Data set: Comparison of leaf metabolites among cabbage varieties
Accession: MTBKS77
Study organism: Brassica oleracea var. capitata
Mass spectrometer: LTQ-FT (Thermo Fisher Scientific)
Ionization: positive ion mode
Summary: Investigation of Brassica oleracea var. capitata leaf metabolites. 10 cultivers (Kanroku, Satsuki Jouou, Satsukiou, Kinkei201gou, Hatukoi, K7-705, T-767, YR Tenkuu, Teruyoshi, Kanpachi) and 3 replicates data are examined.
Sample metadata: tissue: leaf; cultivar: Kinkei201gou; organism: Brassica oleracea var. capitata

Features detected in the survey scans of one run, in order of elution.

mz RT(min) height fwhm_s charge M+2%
311.001 2.30 3.7e4 16 - -
609.302 2.39 6.3e4 8 1 8
265.954 2.39 6.2e4 9 - -
625.276 2.39 5.1e4 20 - -
235.178 2.39 4.6e4 17 - -
1360.764 2.39 3.1e4 8 2 -
1114.555 2.39 2.7e4 8 1 -
612.290 2.39 2.6e4 6 - -
311.992 2.39 2.5e4 6 - -
641.271 2.39 2.5e4 15 1 -
818.396 2.39 2.2e4 8 - -
376.034 2.39 2.2e4 15 - -
812.410 2.39 2.0e4 6 - -
818.370 2.39 1.9e4 6 1 -
657.266 2.39 1.8e4 6 - -
1102.617 2.39 1.7e4 17 1 -
1081.224 2.39 1.6e4 6 - -
570.325 2.39 1.4e4 8 - -
1080.222 2.39 1.3e4 7 3 -
267.949 2.39 1.3e4 20 - -
269.948 2.39 1.3e4 6 - -
378.030 2.39 1.2e4 8 - -
608.275 2.39 1.1e4 8 - -
1495.759 2.39 1.1e4 20 - -
607.245 2.39 1.1e4 8 - -
818.873 2.39 8.9e3 6 - -
378.025 2.39 8.5e3 6 - -
1116.059 2.39 7.5e3 26 - -
267.951 2.42 5.5e4 8 - -
609.238 2.42 3.4e4 9 - -
834.410 2.42 1.8e4 8 1 -
309.986 2.42 8.0e3 9 - -
236.185 2.47 2.7e4 6 - -
265.954 2.57 3.9e4 14 - -
811.901 2.57 1.3e4 10 - -
1080.889 2.57 8.3e3 21 - -
236.182 2.57 7.5e3 10 - -
810.340 2.65 2.1e4 14 - -
312.998 2.65 1.8e4 16 - -
609.230 2.65 1.0e4 23 - -
236.184 2.67 3.3e4 13 - -
811.378 2.91 5.4e4 12 - -
311.992 2.91 2.8e4 10 - -
1101.616 2.91 2.2e4 12 1 -
311.988 2.91 2.2e4 10 - -
818.395 2.91 1.8e4 11 2 -
1101.770 2.91 1.6e4 10 - -
267.949 2.91 1.6e4 9 - -
376.033 2.91 1.5e4 18 - -
1495.761 2.91 1.3e4 13 - -
818.368 2.91 1.2e4 8 - -
376.028 2.91 1.2e4 18 - -
611.262 2.91 1.2e4 12 - -
378.025 2.91 1.0e4 8 - -
265.948 2.91 9.9e3 16 - -
1280.552 2.91 9.2e3 5 - -
223.525 2.91 7.4e3 13 - -
1360.764 2.98 5.4e4 10 2 -
235.183 2.98 5.0e4 7 - -
312.998 2.98 4.0e4 10 - -
1114.556 2.98 3.3e4 10 2 -
641.271 2.98 3.0e4 12 - -
313.992 2.98 2.5e4 7 - -
834.409 2.98 2.4e4 12 2 -
309.986 2.98 2.1e4 7 - -
269.948 2.98 2.1e4 9 - -
1104.708 2.98 1.8e4 12 - -
657.266 2.98 1.8e4 13 - -
579.271 2.98 1.6e4 10 - -
811.876 2.98 1.5e4 12 - -
1080.558 2.98 1.4e4 7 - -
608.275 2.98 1.2e4 17 - -
829.392 2.98 1.2e4 12 - -
1218.522 2.98 1.1e4 13 - -
608.266 2.98 1.0e4 9 - -
613.276 2.98 7.9e3 13 - -
1123.648 3.27 2.6e4 14 - -
309.985 3.27 9.0e3 9 - -
311.991 3.30 1.4e4 9 - -
307.989 3.30 1.1e4 12 - -
1080.222 3.30 7.6e3 14 3 -
1360.764 3.32 5.8e4 8 2 -
380.032 3.32 4.4e4 9 - -
1114.555 3.32 4.2e4 9 2 -
818.398 3.32 3.2e4 8 - -
657.267 3.32 2.6e4 6 - -
570.326 3.32 2.4e4 12 - -
626.345 3.32 2.1e4 11 - -
818.360 3.32 2.0e4 6 2 -
1495.761 3.32 1.6e4 9 - -
829.390 3.32 1.2e4 8 2 -
1217.472 3.32 1.2e4 8 1 -
822.411 3.32 1.1e4 23 - -
1337.879 3.32 9.9e3 9 - -
1361.215 3.32 9.3e3 8 - -
378.028 3.32 9.0e3 9 - -
378.024 3.32 8.9e3 8 - -
223.524 3.32 8.8e3 11 - -
1124.798 3.32 8.6e3 14 - -
610.296 3.35 3.8e4 15 - -
834.410 3.35 3.8e4 6 2 -
641.271 3.35 3.7e4 8 1 -
269.948 3.35 2.2e4 6 - -
1103.677 3.35 2.0e4 14 - -
579.271 3.35 1.9e4 15 - -
608.273 3.35 1.4e4 9 - -
818.900 3.35 1.4e4 8 - -
308.977 3.35 9.2e3 8 - -
1114.522 3.35 8.2e3 14 2 -
223.522 3.35 8.2e3 9 - -
265.954 3.37 6.2e4 6 1 -
610.273 3.37 3.8e4 12 - -
310.994 3.37 8.8e3 9 - -
235.183 3.47 3.8e4 8 - -
608.275 3.47 8.9e3 9 - -
309.004 3.50 5.5e4 7 - -
265.954 3.50 5.3e4 7 - -
311.988 3.50 1.6e4 7 - -
818.395 3.50 1.2e4 7 - -
377.041 3.63 1.1e4 11 - -
265.954 3.66 1.4e4 11 - -
570.326 3.92 3.2e4 24 - -
609.229 3.92 2.1e4 10 - -
1361.717 3.92 1.2e4 13 - -
1116.026 3.92 8.6e3 9 - -
1233.556 3.92 8.4e3 12 - -
1103.639 3.92 7.5e3 25 - -
1101.555 3.95 1.1e4 14 1 -
380.032 3.97 6.3e4 7 - -
1360.763 3.97 6.1e4 10 2 -
834.410 3.97 5.6e4 6 2 -
1114.557 3.97 5.0e4 6 1 14
641.272 3.97 4.7e4 10 1 -
311.988 3.97 4.6e4 6 - -
1080.555 3.97 4.1e4 6 - -
269.948 3.97 3.8e4 9 - -
570.827 3.97 3.7e4 10 - -
1116.060 3.97 3.4e4 6 - -
553.263 3.97 3.2e4 10 - -
534.937 3.97 3.2e4 10 - -
265.952 3.97 3.0e4 10 - -
1081.223 3.97 2.7e4 16 - -
818.897 3.97 2.6e4 16 2 -
379.038 3.97 2.6e4 20 - -
540.593 3.97 2.5e4 6 - -
640.287 3.97 2.5e4 10 1 -
376.033 3.97 2.5e4 6 - -
497.747 3.97 2.4e4 6 - -
267.949 3.97 2.3e4 10 - -
1335.872 3.97 2.0e4 12 - -
626.345 3.97 2.0e4 10 - -
1102.615 3.97 1.9e4 16 - -
1114.482 3.97 1.7e4 9 - -
378.027 3.97 1.2e4 20 - -
378.025 3.97 1.0e4 10 - -
1124.538 3.97 1.0e4 10 - -
308.976 3.97 9.6e3 13 - -
1123.649 4.00 3.4e4 13 - -
1123.720 4.00 2.2e4 173 - -
309.986 4.00 1.9e4 18 - -
608.275 4.00 1.7e4 10 - -
1360.717 4.00 9.2e3 13 2 -
1115.025 4.00 9.0e3 13 - -
658.271 4.00 8.5e3 12 - -
1122.552 4.02 7.9e3 20 - -
1362.773 4.07 2.0e4 22 - -
1217.520 4.07 1.3e4 22 - -
810.980 4.07 1.2e4 20 - -
1218.563 4.10 5.8e4 20 1 19
610.273 4.10 5.3e4 10 - -
235.183 4.10 4.6e4 7 - -
1115.056 4.10 4.5e4 18 - -
612.290 4.10 3.4e4 8 - -
269.948 4.10 2.5e4 8 - -
1102.635 4.10 2.4e4 20 - -
657.266 4.10 2.1e4 8 - -
818.395 4.10 1.8e4 7 - -
235.184 4.10 1.7e4 13 - -
611.300 4.10 1.5e4 8 - -
308.010 4.10 1.2e4 16 - -
1125.619 4.10 9.5e3 20 - -
1102.779 4.10 8.6e3 22 - -
1125.544 4.10 7.6e3 11 - -
811.842 4.10 7.5e3 14 - -
235.176 4.14 4.8e4 8 1 -
312.998 4.14 4.1e4 7 - -
311.992 4.14 3.4e4 7 - -
1080.888 4.14 2.9e4 8 - -
311.988 4.14 2.8e4 8 - -
541.282 4.14 2.8e4 7 - -
608.267 4.14 2.2e4 8 - -
267.949 4.14 2.1e4 15 - -
313.992 4.14 2.0e4 8 - -
1103.624 4.14 1.8e4 12 - -
265.952 4.14 1.7e4 8 - -
810.328 4.14 1.6e4 9 - -
376.029 4.14 1.5e4 7 - -
265.949 4.14 1.4e4 7 - -
223.526 4.14 1.3e4 7 - -
611.263 4.14 1.3e4 8 - -
819.917 4.14 1.2e4 7 - -
818.870 4.14 1.2e4 12 - -
1361.156 4.14 8.5e3 10 - -
609.239 4.16 6.3e4 5 - -
579.271 4.16 2.1e4 22 - -
613.276 4.16 9.9e3 27 - -
313.992 4.27 9.8e3 8 - -
1124.759 4.27 8.4e3 32 1 -
843.456 4.45 8.1e3 17 - -
1360.765 4.47 4.7e4 11 2 -
269.948 4.47 2.3e4 6 - -
309.986 4.47 1.8e4 7 - -
570.326 4.47 1.6e4 9 2 -
1080.555 4.47 1.3e4 18 3 -
1217.520 4.47 1.1e4 18 - -
1123.055 4.47 8.3e3 15 - -
1118.725 4.50 5.5e4 11 1 28
235.183 4.50 4.7e4 10 - -
834.410 4.50 3.8e4 9 2 -
641.272 4.50 3.4e4 10 1 -
1114.556 4.50 3.3e4 10 2 -
657.267 4.50 1.7e4 10 - -
818.396 4.50 1.6e4 13 2 -
579.271 4.50 1.6e4 10 - -
1495.763 4.50 1.5e4 13 - -
810.981 4.50 1.2e4 11 - -
236.180 4.50 8.4e3 12 - -
1116.059 4.52 1.8e4 7 - -
608.275 4.52 1.4e4 8 - -
829.893 4.52 1.2e4 9 - -
641.290 4.52 9.2e3 13 - -
308.005 4.55 4.1e4 15 1 46
610.273 4.55 2.7e4 11 - -
236.184 4.76 6.3e4 9 - -
1115.058 4.76 4.8e4 8 1 -
1362.271 4.76 4.4e4 8 - -
810.957 4.76 3.7e4 8 1 -
834.912 4.76 2.2e4 9 - -
811.459 4.76 1.7e4 11 - -
818.398 4.76 1.2e4 8 - -
810.979 4.76 1.0e4 8 - -
829.391 4.76 9.5e3 12 2 -
1115.025 4.76 9.2e3 11 - -
311.005 4.76 9.1e3 11 - -
822.412 4.76 8.4e3 9 - -
1233.551 4.76 8.4e3 9 - -
1361.210 4.76 8.3e3 11 - -
1123.719 4.78 1.9e4 43 - -
235.176 4.88 5.1e4 11 1 -
812.422 4.88 3.9e4 9 - -
1104.705 4.88 3.5e4 9 - -
377.041 4.88 3.0e4 6 - -
541.281 4.88 2.9e4 17 - -
608.274 4.88 2.0e4 9 - -
1080.885 4.88 2.0e4 9 - -
570.827 4.88 1.7e4 21 - -
818.396 4.88 1.7e4 6 2 -
657.266 4.88 1.6e4 11 - -
540.594 4.88 1.5e4 10 - -
811.345 4.88 1.4e4 10 - -
818.370 4.88 1.4e4 9 2 -
223.522 4.88 1.3e4 9 - -
1101.771 4.88 1.2e4 17 1 -
309.008 4.88 1.1e4 12 - -
223.524 4.88 1.1e4 12 - -
1217.464 4.88 1.1e4 15 - -
267.946 4.88 1.1e4 14 - -
1234.554 4.88 1.1e4 9 - -
378.026 4.88 9.9e3 9 - -
1119.766 4.88 9.8e3 14 - -
380.039 4.88 8.2e3 10 - -
1119.653 4.88 7.7e3 14 - -
610.318 4.88 7.7e3 9 - -
265.954 4.93 4.0e4 6 - -
579.269 4.93 2.0e4 9 - -
810.340 4.95 4.5e4 6 2 -
1360.762 4.95 4.3e4 10 2 -
1114.553 4.95 3.9e4 11 1 -
810.454 4.95 3.8e4 10 2 -
641.271 4.95 3.2e4 10 1 -
834.409 4.95 3.1e4 11 - -
269.948 4.95 2.1e4 11 - -
1080.555 4.95 1.8e4 14 - -
1124.722 4.95 1.6e4 46 - -
1102.637 4.95 1.4e4 12 - -
309.986 4.95 1.4e4 6 - -
819.918 4.95 1.2e4 15 - -
265.949 4.95 9.1e3 12 - -
1118.653 4.95 7.8e3 20 - -
818.877 4.95 7.6e3 10 - -
309.004 5.06 3.8e4 8 1 -
811.401 5.11 5.2e4 6 - -
265.954 5.11 5.0e4 9 - -
236.184 5.11 4.5e4 11 1 -
540.947 5.11 2.4e4 6 - -
812.421 5.11 2.3e4 6 - -
818.399 5.11 1.2e4 6 - -
309.986 5.11 8.8e3 9 - -
829.391 5.11 8.3e3 6 - -
308.977 5.11 7.7e3 6 - -
235.174 5.11 7.6e3 31 - -
311.002 5.16 1.7e4 18 - -
376.038 5.33 5.6e4 8 - -
265.953 5.33 2.2e4 10 - -
311.001 5.35 4.3e4 10 - -
641.271 5.35 1.3e4 10 - -
1080.888 5.35 1.0e4 7 - -
236.184 5.47 2.6e4 11 - -
267.951 5.54 4.2e4 12 - -
609.238 5.54 3.1e4 23 - -
810.339 5.54 2.1e4 16 - -
829.390 5.54 9.3e3 12 - -
311.000 5.57 5.9e4 9 - -
307.989 5.57 9.7e3 12 - -
625.275 5.60 6.2e4 9 - -
235.176 5.60 5.6e4 8 1 -
267.951 5.60 4.6e4 13 - -
818.396 5.60 3.5e4 12 1 -
1360.759 5.60 3.4e4 11 2 -
834.408 5.60 3.3e4 6 2 -
641.270 5.60 3.2e4 8 - -
1115.555 5.60 3.1e4 9 - -
380.032 5.60 2.8e4 11 - -
1104.706 5.60 2.7e4 6 - -
311.988 5.60 2.7e4 6 - -
1080.552 5.60 2.6e4 6 - -
818.370 5.60 2.5e4 8 - -
608.274 5.60 2.0e4 6 - -
1120.726 5.60 1.8e4 8 - -
267.949 5.60 1.7e4 9 - -
657.266 5.60 1.5e4 14 - -
265.951 5.60 1.5e4 6 - -
378.031 5.60 1.4e4 14 - -
265.949 5.60 1.1e4 6 - -
818.868 5.60 1.1e4 6 - -
1125.541 5.60 8.8e3 8 - -
1217.472 5.60 8.6e3 11 - -
266.957 5.60 8.1e3 6 - -
1218.452 5.62 7.6e3 11 - -
265.954 5.77 1.3e4 9 - -
1360.761 5.80 4.5e4 6 - -
1115.053 5.80 4.5e4 6 1 -
819.416 5.80 3.0e4 6 - -
818.370 5.80 2.1e4 6 - -
811.876 5.80 2.1e4 6 - -
626.279 5.80 2.0e4 6 - -
269.948 5.80 1.8e4 6 - -
611.277 5.80 1.7e4 12 - -
307.989 5.80 1.4e4 12 - -
1362.764 5.80 1.2e4 6 - -
310.994 5.80 1.1e4 6 - -
812.920 5.80 1.1e4 26 - -
834.409 5.93 2.6e4 12 1 -
579.270 5.93 1.5e4 13 - -
307.989 5.93 1.4e4 10 - -
625.276 5.97 5.8e4 13 1 -
1218.560 5.97 5.7e4 13 - -
1360.762 5.97 4.5e4 10 2 -
380.032 5.97 3.5e4 12 - -
311.992 5.97 3.4e4 10 - -
1119.726 5.97 3.4e4 13 - -
641.271 5.97 3.2e4 10 1 -
1114.554 5.97 3.0e4 10 1 -
570.326 5.97 2.0e4 8 - -
821.408 5.97 1.7e4 13 - -
269.948 5.97 1.7e4 9 - -
818.395 5.97 1.7e4 5 2 -
1495.756 5.97 1.6e4 24 - -
829.391 5.97 1.5e4 15 - -
1102.616 5.97 1.5e4 18 - -
608.275 5.97 1.3e4 8 - -
818.371 5.97 1.1e4 12 2 -
236.180 5.97 9.3e3 15 - -
821.391 5.97 7.8e3 11 2 -
1123.719 5.99 2.1e4 25 - -
1081.221 5.99 1.3e4 15 - -
810.340 6.02 4.0e4 12 2 -
308.006 6.02 2.8e4 13 - -
1101.632 6.02 2.3e4 15 - -
818.398 6.02 1.9e4 11 - -
657.266 6.02 1.8e4 10 - -
307.989 6.02 1.7e4 4 - -
609.230 6.02 1.6e4 20 - -
608.266 6.02 1.3e4 24 - -
379.038 6.15 3.3e4 6 - -
505.176 6.22 3.4e4 10 - -
377.040 6.22 2.3e4 10 - -
147.076 6.22 2.2e4 26 - -
556.167 6.25 3.3e4 10 - -
385.169 6.25 1.9e4 13 - -
376.048 6.25 8.5e3 10 - -
223.520 6.25 7.6e3 12 - -
174.075 6.27 3.5e4 4 - -
384.150 6.27 3.4e4 7 - -
377.032 6.27 8.6e3 13 - -
1189.434 6.29 4.4e4 7 - -
203.150 6.29 3.9e4 6 - -
385.109 6.29 1.9e4 9 - -
724.198 6.37 5.7e4 18 - -
544.198 6.37 5.0e4 14 - -
